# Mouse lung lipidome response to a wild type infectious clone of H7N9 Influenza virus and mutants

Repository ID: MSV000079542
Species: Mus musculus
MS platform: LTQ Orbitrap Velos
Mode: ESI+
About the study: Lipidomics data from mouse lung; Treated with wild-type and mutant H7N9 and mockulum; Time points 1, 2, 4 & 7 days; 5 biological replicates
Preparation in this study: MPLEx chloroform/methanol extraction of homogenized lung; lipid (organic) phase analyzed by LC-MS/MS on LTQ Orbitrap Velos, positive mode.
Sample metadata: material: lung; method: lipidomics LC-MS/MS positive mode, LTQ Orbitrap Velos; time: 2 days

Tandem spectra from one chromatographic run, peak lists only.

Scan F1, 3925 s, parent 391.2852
peak_mz int
374.2394 2
373.2820 9
333.2477 2
331.2585 1
289.1715 2
279.1190 100
260.9850 20
233.0817 2
195.0942 1
166.9913 21
148.9354 88
113.0705 32

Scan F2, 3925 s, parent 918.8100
peak_mz int
662.4871 2
638.4798 7
637.4785 3
636.4650 8
635.4637 4
319.2234 1
318.2127 5
317.2082 13
184.0730 100
146.9806 2
124.9997 8
109.1007 1
104.1071 1
100.1122 3
98.9842 1
95.0855 2

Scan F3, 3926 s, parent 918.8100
peak_mz int
900.8401 16
873.9305 3
859.6467 1
856.7838 2
855.7850 100
837.8451 6
836.7631 1
833.6063 3
756.5623 5
638.5905 2
636.5736 3
635.4851 2
619.5016 2
617.5959 2
603.5964 4
601.5959 28
599.5130 12
593.6143 1
591.5315 2
577.5657 3
575.5593 21
573.5303 22

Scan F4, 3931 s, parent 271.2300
peak_mz int
229.2370 38
228.2193 20
215.1739 100
214.1510 57
201.1190 29
200.1304 19
191.1599 22
190.1785 22
189.1784 22
188.1333 16
187.1634 20
179.1507 16
178.1610 26
177.1830 31
176.0874 32
175.0719 21
174.1217 17
162.1286 15
161.0671 17
158.1578 14
96.1209 14
94.0958 25

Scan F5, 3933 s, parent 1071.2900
peak_mz int
1038.2688 5
756.3170 5
682.2626 5
681.1870 5
608.3091 6
533.2690 5
504.1955 8
459.1864 6
445.2090 6
430.1395 9
429.2064 9
385.2061 6
372.0458 5
371.0517 11
356.1125 9
355.1049 11
341.0060 8
312.1318 12
311.0684 12
281.0865 6
238.0627 26
237.0332 100

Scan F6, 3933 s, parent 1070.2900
peak_mz int
1051.9591 4
1038.4893 3
755.3312 7
681.2124 6
607.1025 10
533.2312 7
519.0488 4
503.1280 7
459.0942 8
445.0739 10
429.0744 15
385.0769 9
371.1109 13
355.0698 21
341.0067 8
324.9443 2
311.0486 20
281.0267 8
266.9977 5
250.9927 2
237.9033 3
237.0070 100

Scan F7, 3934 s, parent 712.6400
peak_mz int
695.6365 31
694.6761 16
667.4696 3
579.5359 100
578.5235 31
577.5369 7
551.5153 49
550.5089 22
549.5007 5
523.5423 7
467.4122 15
466.5067 11
441.3827 15
440.3530 18
439.3615 75
438.3589 80
437.3535 29
426.4002 5
425.4352 4
413.3369 33
412.3385 36
411.3200 19

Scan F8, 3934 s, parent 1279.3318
peak_mz int
1263.3354 27
1262.3657 95
1229.3435 33
1222.4093 24
1220.1589 51
1192.4744 29
1164.0449 23
1140.8552 24
1121.7466 27
1024.0536 25
983.9366 24
913.9387 25
875.7466 20
445.1765 100
428.9875 70
419.2345 21
371.1643 96
355.0242 91
341.9891 44
341.0674 47
282.0382 21
281.0655 45

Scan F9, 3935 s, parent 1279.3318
peak_mz int
1262.0903 42
1261.2650 48
1222.3226 27
1221.0447 24
1220.0667 29
1218.8733 46
1146.9545 17
835.7067 20
815.7927 25
503.1748 22
446.1446 80
445.2757 47
430.1466 60
429.2344 61
372.1874 18
371.1513 49
356.0507 79
355.1493 100
341.0357 28
324.9504 45
281.0982 18
268.1170 20

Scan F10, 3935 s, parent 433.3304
peak_mz int
416.3166 5
415.3073 14
414.3989 3
375.2816 3
370.2855 3
345.0778 5
323.8111 3
322.8495 20
320.8909 29
319.0332 5
307.1410 23
303.1099 3
293.1114 30
289.1174 93
288.2570 7
275.0642 100
210.9692 4
148.9307 17
141.0540 63
127.0283 50
99.0537 14
85.0776 32

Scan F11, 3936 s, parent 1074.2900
peak_mz int
951.3583 2
900.5643 1
857.7099 2
355.0698 2
313.0958 2
311.0933 2
241.0764 2
240.0758 5
239.0754 30
238.0797 35
237.0788 100
236.7742 2
225.0595 2
224.0624 2
223.0628 5
207.0669 2
171.1963 1
152.9449 1
95.9760 2
92.0950 2

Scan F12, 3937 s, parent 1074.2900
peak_mz int
611.2379 6
610.1635 5
609.1654 6
447.1049 7
431.0812 9
387.2122 7
386.0857 6
373.1958 8
372.1362 7
371.1273 7
359.0616 5
357.0518 21
356.1488 9
355.1955 11
313.1005 9
311.9969 11
311.1434 15
281.0109 7
240.1353 8
239.0462 45
238.0674 40
237.0139 100

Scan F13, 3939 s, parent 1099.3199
peak_mz int
1081.8744 47
1080.9996 75
1063.7281 18
1062.9580 15
1040.0913 22
1039.0726 42
1022.1858 100
1020.8894 22
1017.9741 15
1012.1943 20
983.8276 15
979.8030 15
911.7535 24
890.2823 22
854.1296 16
837.7531 19
459.1787 25
445.1452 19
371.0690 19
356.0811 18
355.1881 30
237.0695 32

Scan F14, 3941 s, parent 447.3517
peak_mz int
431.1857 1
307.8115 1
307.1411 33
289.8386 1
289.0904 100
287.8195 2
166.9777 1
148.9725 6
141.0468 69
99.1100 16
83.1165 2

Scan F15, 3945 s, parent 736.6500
peak_mz int
719.6272 23
701.6272 2
604.3459 2
603.5812 60
576.3058 1
575.5770 25
549.5405 3
547.5417 15
521.5277 1
519.5214 3
493.4984 2
491.4821 13
465.4223 19
463.4520 11
439.4147 19
438.1100 5
437.4405 100
263.2657 1
184.0779 2

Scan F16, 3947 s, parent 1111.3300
peak_mz int
1095.9783 14
1094.9926 100
1094.1111 98
1077.0093 12
1067.0680 11
1063.5582 16
1062.9160 12
1054.9211 23
1053.9301 15
1052.9807 34
1051.9950 48
1051.0579 17
1024.0929 14
1001.8666 11
976.4215 11
969.0242 11
938.0804 19
864.9021 11
838.7770 14
837.9481 18
829.4524 11
475.1798 11

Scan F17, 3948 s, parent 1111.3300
peak_mz int
1093.9368 91
1093.0391 100
1078.3380 11
1075.0168 10
1052.9080 22
1051.9869 48
1050.8544 15
1050.1935 15
1037.3662 11
1026.5703 10
1023.2646 12
997.9283 14
997.0856 14
906.5746 13
870.7501 11
852.7847 9
838.8673 28
837.7472 28
828.6790 10
786.8021 11
630.3932 13
563.4052 12

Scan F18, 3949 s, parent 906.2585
peak_mz int
475.0020 4
429.0881 31
418.9944 8
415.0365 18
400.9846 13
359.0282 84
355.0693 100
344.9757 9
341.0175 61
299.0615 45
295.1026 3
285.0092 31
281.0508 38
266.9987 6
239.0945 27
227.0217 2
225.0426 40
221.0839 63
207.0320 4
167.0552 10
149.0447 48
147.0653 5

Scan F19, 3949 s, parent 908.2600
peak_mz int
431.0876 21
429.0886 22
361.0259 42
360.0289 35
359.0280 76
357.0674 49
356.0699 38
355.0695 100
343.0154 25
342.0179 21
341.0175 57
301.0584 16
299.0615 52
285.0094 34
283.0479 15
281.0509 41
239.0944 36
225.0426 48
222.0843 19
221.0837 76
167.0551 16
149.0447 67

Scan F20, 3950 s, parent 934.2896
peak_mz int
916.7169 41
915.9457 52
902.6033 13
888.9857 16
885.7687 13
874.8086 13
873.9524 20
871.8527 14
815.6252 19
783.9468 13
774.9194 27
727.8560 17
651.6659 13
637.7933 26
635.7835 13
632.6516 15
631.5089 17
607.6533 27
606.6232 15
575.2950 13
429.1914 100
355.1806 22

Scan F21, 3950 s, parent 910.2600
peak_mz int
361.0266 88
360.0292 44
359.0303 61
358.0682 34
357.0678 100
356.0709 54
355.0696 66
343.0157 54
342.0184 35
341.0179 46
301.0587 39
299.0618 49
287.0070 30
285.0092 36
283.0483 29
281.0514 38
239.0949 39
225.0430 60
223.0808 41
222.0845 34
221.0841 86
149.0448 88

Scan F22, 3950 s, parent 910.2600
peak_mz int
893.1135 13
505.2220 7
433.1003 42
432.1278 49
431.1033 100
430.1119 53
429.1088 40
359.0899 15
358.0703 15
357.0676 50
356.0818 28
355.0672 34
345.0230 5
344.0179 9
343.0276 27
342.0187 16
341.0400 16
283.0486 9
282.0401 6
281.0156 7
269.0062 5
267.0743 6

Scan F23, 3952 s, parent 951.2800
peak_mz int
935.9897 21
933.9558 68
923.9717 67
919.8772 100
915.7920 26
885.7123 42
869.9122 27
866.8118 45
865.7141 30
824.0693 25
805.6046 15
793.6166 17
780.0184 22
684.7690 28
649.6449 42
597.6838 25
573.3016 20
522.4612 20
403.4181 15
377.4083 41
358.1096 13
349.3367 31

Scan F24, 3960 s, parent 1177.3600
peak_mz int
813.7455 1
355.0677 2
313.0961 2
312.0988 2
311.0965 5
299.0614 2
285.0099 1
240.0760 3
239.0753 18
238.0794 30
237.0789 100
227.0374 1
225.0435 3
224.0648 2
223.0633 8
222.0826 1
221.0839 1
207.0661 2
181.0710 2
165.0575 1
163.0600 6
149.0451 3

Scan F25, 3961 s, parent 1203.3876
peak_mz int
1185.7207 8
1168.3394 8
1160.4176 11
1144.0031 12
1127.3057 100
1115.5671 7
1076.9235 2
995.3062 9
905.3147 7
836.4882 5
823.7408 3
519.2810 7
427.4278 6
405.2787 5

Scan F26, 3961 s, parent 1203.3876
peak_mz int
1186.4536 7
1185.1555 3
1173.7380 3
1171.3560 6
1154.3419 7
1144.8793 6
1128.0397 4
1127.2609 3
1126.2986 100
1125.6000 25
1112.2024 3
1023.0083 3
976.6611 5
938.1436 3
926.5222 6
904.3174 5
808.6033 6
755.3054 3
642.5644 3
400.4495 3
291.3539 3
280.8851 4

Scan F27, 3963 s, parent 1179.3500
peak_mz int
314.0955 1
313.0951 3
312.0974 3
311.0978 5
301.0577 2
299.0605 2
281.0506 2
241.0732 2
240.0769 11
239.0755 45
238.0793 41
237.0788 100
227.0397 1
225.0542 4
224.0636 4
223.0635 8
221.0844 2
207.0676 2
181.0716 2
165.0568 1
163.0602 7
149.0446 3

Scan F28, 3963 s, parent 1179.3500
peak_mz int
1179.3562 14
1130.9965 3
1130.3289 100
1129.5105 20
1128.3647 3
908.2657 3
907.2738 2
906.3134 2

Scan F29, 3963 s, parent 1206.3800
peak_mz int
1188.3680 50
1172.2633 14
1165.0931 5
1129.3927 100
1125.1284 40
1103.5552 14
1056.4919 39
950.6415 19
906.3862 24
837.9886 20
750.9800 21
587.8116 20
574.1364 26
341.2358 21

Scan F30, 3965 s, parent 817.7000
peak_mz int
799.7214 21
798.6786 9
757.6237 1
185.9538 5
184.9997 23
183.9956 100

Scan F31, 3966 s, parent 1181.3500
peak_mz int
1133.2201 2
1132.3967 100
1131.6293 23
1130.5416 4
910.2532 2
909.3101 2
908.2599 2
907.3717 1

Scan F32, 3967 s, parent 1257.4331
peak_mz int
1240.8801 30
1239.1426 98
1209.5662 74
1197.1509 50
1169.2000 68
1167.1155 37
1155.3655 24
1142.2509 95
1133.7134 21
1115.9177 88
1050.9598 100
994.4670 67
984.2854 64
933.6041 52
888.8999 32
880.0457 39
774.2509 98
733.4283 65
602.3636 73
516.2643 45
441.1787 57
349.1192 50

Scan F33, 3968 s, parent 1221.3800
peak_mz int
1172.2769 43
1157.9735 33
1065.0244 79
1061.2028 21
1059.4880 82
1050.0160 56
1020.2667 77
1012.3744 12
964.2262 17
917.9812 28
837.8235 100
592.1953 13
429.2015 40

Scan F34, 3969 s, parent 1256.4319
peak_mz int
1238.0249 71
1224.3296 12
1220.0299 13
1210.2107 11
1208.5411 31
1196.8667 100
1195.8910 58
1183.1348 30
1181.5620 19
1176.4705 30
1156.4556 13
1152.5524 16
1124.1116 26
1121.9729 10
1115.3030 12
1054.1204 22
812.8799 16
785.7405 11
757.3756 11
545.6410 13
449.1761 11
402.0260 23

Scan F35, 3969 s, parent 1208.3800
peak_mz int
1176.2014 23
1159.1835 10
1149.5958 99
1148.0787 68
1131.1038 100
1130.4324 8
1120.1117 50
1058.9290 28
997.3981 43
974.6537 43
955.6492 34
925.2306 90
845.2460 26
812.5160 80
653.5420 40
551.7134 26
476.3103 30
465.0485 37
445.0737 27
341.2764 21

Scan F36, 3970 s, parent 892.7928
peak_mz int
637.4803 2
611.4580 2
601.5237 1
577.5208 1
319.2256 2
317.2079 2
184.0730 100
146.9822 3
124.9999 4

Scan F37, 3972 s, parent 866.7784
peak_mz int
849.7573 88
848.6960 46
807.6198 94
806.7090 20
803.8467 17
725.7334 87
681.6552 42
611.5703 80
610.6483 20
593.5959 100
592.5500 61
579.6217 30
578.4755 19
577.5626 93
575.5709 18
567.5579 17
566.5704 20
565.6036 34
551.6401 62
549.6267 30
547.5917 23
183.9975 86

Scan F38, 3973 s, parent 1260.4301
peak_mz int
1243.4045 92
1232.4182 43
1231.3547 41
1216.4358 80
1211.2712 33
1202.1344 39
1201.0487 78
1170.3357 25
1017.1816 26
1006.4628 61
983.4694 44
977.6116 28
945.4420 82
922.8274 59
903.8798 27
875.7433 59
871.7988 42
837.8065 37
599.8392 30
595.0122 22
471.5777 100
398.4327 60

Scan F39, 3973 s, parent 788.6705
peak_mz int
602.5225 1
600.5075 5
599.5032 1
518.4280 1
492.4133 11
491.4097 7
490.3980 2
264.2411 1
263.2371 2
186.0778 2
185.0770 11
184.0734 100
163.1482 1
155.1432 2
137.1327 1
135.1170 2
125.0000 4
121.1014 2
109.1014 3
107.0858 1
95.0858 5
93.0700 1

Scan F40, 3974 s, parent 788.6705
peak_mz int
772.6945 100
771.8816 15
754.6859 9
602.5564 12
601.5546 5
600.5381 34
599.5472 11
574.5215 5
573.5382 3
572.4874 4
548.4937 2
546.4848 4
518.4764 6
517.4641 3
494.4162 7
493.4422 5
492.4445 31
491.4536 21
490.4521 10
489.4469 7
184.9738 4
184.0180 34

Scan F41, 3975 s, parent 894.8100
peak_mz int
640.4954 2
639.4945 6
638.4835 11
637.4789 15
615.4961 2
614.4832 4
613.4793 10
612.4670 10
611.4640 15
577.5167 8
575.5035 9
549.4872 4
321.2397 4
319.2242 10
318.2116 4
317.2086 19
303.2317 3
293.2093 5
185.0766 4
184.0732 100
124.9999 3
95.0855 3

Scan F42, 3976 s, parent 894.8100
peak_mz int
876.7874 7
849.8741 2
836.6492 2
831.7781 36
813.7968 2
809.7168 2
639.5256 4
638.5582 4
637.5367 3
614.4882 2
613.5750 5
612.4727 4
611.4835 5
603.5641 3
593.5007 6
578.4673 2
577.5466 100
576.5734 3
575.5549 84
551.5416 33
549.5233 45
547.4637 2

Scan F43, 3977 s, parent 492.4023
peak_mz int
440.2154 7
270.1903 5
179.8303 5
163.0476 6
149.0230 100
144.1814 5
138.9105 6
100.1126 7
90.0421 6

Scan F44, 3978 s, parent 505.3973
peak_mz int
497.0534 15
489.2668 16
488.4429 19
487.4743 100
486.8358 12
463.3160 7
461.3529 9
460.3234 39
447.1153 30
445.4814 28
442.1728 9
431.3322 11
417.0796 30
416.2627 6
415.3232 7
391.3229 9
347.2894 9
343.0187 10
283.0693 25
282.0669 7
281.0934 23
221.0163 6

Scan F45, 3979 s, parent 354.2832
peak_mz int
337.2420 33
309.0883 2
266.9807 2
175.0757 70
163.1751 1
119.0291 1
103.0769 100

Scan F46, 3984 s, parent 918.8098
peak_mz int
901.8909 8
900.8289 19
873.8049 96
873.0066 30
859.7140 12
855.8223 49
837.7140 9
756.5955 15
637.5948 20
619.5946 45
617.5150 73
616.6031 11
603.6504 39
601.6056 55
593.6310 15
591.6437 100
590.5500 19
589.5569 8
577.6627 27
576.5538 10
575.5378 82
573.6230 10

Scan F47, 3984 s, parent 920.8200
peak_mz int
840.1013 11
731.7339 11
692.3249 11
640.4979 48
639.4970 18
638.4807 79
637.4760 35
601.5161 17
575.5051 18
468.8118 11
319.7723 13
319.2245 20
318.2092 18
317.2086 43
306.2477 14
305.2471 39
304.2351 17
303.2314 41
184.0729 100
167.1446 12
149.1312 13
109.1012 14

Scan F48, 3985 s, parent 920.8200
peak_mz int
920.8066 66
902.8450 16
875.9286 6
857.8297 100
839.7501 7
838.6902 6
835.7279 4
640.6365 3
638.5574 4
637.5155 2
619.5697 7
604.4644 2
603.5756 39
602.5200 2
601.5463 74
598.5690 3
597.5337 2
593.5311 5
577.5609 47
576.4954 4
575.5362 77
573.5521 5

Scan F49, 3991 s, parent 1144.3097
peak_mz int
1113.4816 11
830.2909 11
682.2739 8
608.2119 12
504.1545 8
459.1261 8
445.1253 10
430.2093 16
429.1144 23
386.1101 9
385.1161 9
372.1618 8
371.0663 19
356.0934 10
355.0663 26
341.9155 9
341.0518 10
312.1486 13
311.1321 29
281.0538 8
237.9622 15
237.0000 100

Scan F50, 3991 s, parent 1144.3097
peak_mz int
1112.4163 5
1111.3552 7
1095.2847 5
829.2009 12
755.2506 12
681.2471 14
607.1676 21
533.1620 13
519.1380 5
503.1498 9
459.1540 18
445.1443 18
429.0501 33
385.1913 17
371.0341 17
355.1020 35
341.0053 13
324.9681 6
311.0609 39
280.9938 16
266.9653 7
236.9927 100

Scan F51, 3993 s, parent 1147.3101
peak_mz int
359.0301 1
357.0679 1
356.0704 2
355.0702 2
341.0172 1
313.0948 1
312.0982 3
311.0974 5
299.0625 2
281.0505 2
240.0770 3
239.0755 21
238.0795 33
237.0789 100
225.0443 2
224.0638 2
223.0632 7
207.0686 2
207.0310 1
163.0603 3
149.0446 2

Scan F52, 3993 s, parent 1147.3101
peak_mz int
1114.3934 12
832.3394 12
460.2714 9
459.1833 10
445.1494 10
431.1025 14
430.2151 18
429.0737 18
385.0716 13
372.0978 10
371.2068 11
357.0527 14
356.0651 19
355.0618 22
341.0113 10
313.1190 12
312.0654 16
311.0580 31
281.0275 12
239.0241 25
238.0192 50
237.0309 100

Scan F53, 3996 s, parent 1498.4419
peak_mz int
1325.9628 20
1110.4944 18
923.5358 13
921.4323 11
903.6349 22
902.6512 41
899.5345 42
898.7495 57
897.4561 100
895.6241 18
879.3647 10
875.6194 17
855.7036 11
853.5245 14
817.5714 4
625.6848 14
601.4005 58

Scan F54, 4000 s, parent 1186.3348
peak_mz int
1186.3182 100
1169.1162 29
1168.0730 53
1167.3950 17
1135.2388 27
1126.2172 27
1125.1802 20
1100.2335 16
1091.9810 13
1066.9552 35
1053.9606 16
1042.0403 18
1025.9613 17
1017.0319 20
996.2700 17
915.3430 22
914.1052 36
874.7051 24
857.1454 13
846.7976 16
838.7828 20
700.8788 20

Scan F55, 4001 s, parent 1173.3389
peak_mz int
1156.1519 83
1155.0028 100
1143.5758 18
1138.0664 47
1128.3005 24
1114.0223 40
1113.1870 51
1112.4844 30
1110.2279 21
1099.8149 18
1097.3396 23
1096.2673 87
1049.3744 20
1013.9629 21
888.8184 19
838.7916 53
744.6639 18
552.5339 17
519.1492 19
503.2710 27
355.3088 23
342.2761 18

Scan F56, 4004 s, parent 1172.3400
peak_mz int
1154.9858 48
1154.1816 100
1140.3225 32
1137.2772 21
1116.6284 13
1112.3936 39
1097.3077 12
1095.3925 42
1035.5839 12
1031.0540 15
963.4054 24
959.0729 13
920.7676 20
919.8209 15
918.5343 31
865.7246 13
838.8956 42
837.8419 30
778.8276 17
565.1064 13
355.0703 35
267.0352 13

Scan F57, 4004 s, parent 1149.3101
peak_mz int
1129.5431 2
1065.8346 2
1047.3358 2
883.3376 2
869.6813 2
733.2096 2
626.7896 2
398.1555 2
311.0988 3
265.9919 2
241.0708 3
240.0779 11
239.0755 48
238.0791 42
237.0788 100
229.7576 2
225.0594 2
224.0645 2
223.0619 4
166.9346 2
165.0534 2
163.0622 2

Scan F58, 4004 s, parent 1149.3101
peak_mz int
1117.3552 16
1116.0712 18
609.3771 17
448.1262 16
433.1835 21
431.1103 26
430.1692 16
373.0868 31
371.1852 25
359.2118 17
358.0851 16
357.0615 23
355.0561 22
343.1304 19
341.2197 17
313.0420 29
311.0647 31
281.1075 17
240.0754 24
239.0230 61
238.0682 90
236.9933 100

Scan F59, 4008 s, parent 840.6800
peak_mz int
823.7473 71
823.0385 6
805.7290 6
795.7020 28
793.6526 4
781.6821 37
780.7057 100
779.7233 13
763.6056 4
656.6736 4
655.6359 29
601.6040 7
599.5559 13
597.5488 17
595.5308 4
573.6108 7
571.5117 4
569.5861 6
547.5643 4
545.5155 19
543.4721 14
197.0551 24

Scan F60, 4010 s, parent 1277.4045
peak_mz int
1242.5090 2
1233.1566 4
1229.2552 5
1218.9750 6
1216.0068 4
1201.2833 100
1189.8318 7
1164.0635 4
1138.2124 6
1066.0477 5
945.0167 6
838.6357 5
809.5763 3
282.1683 5
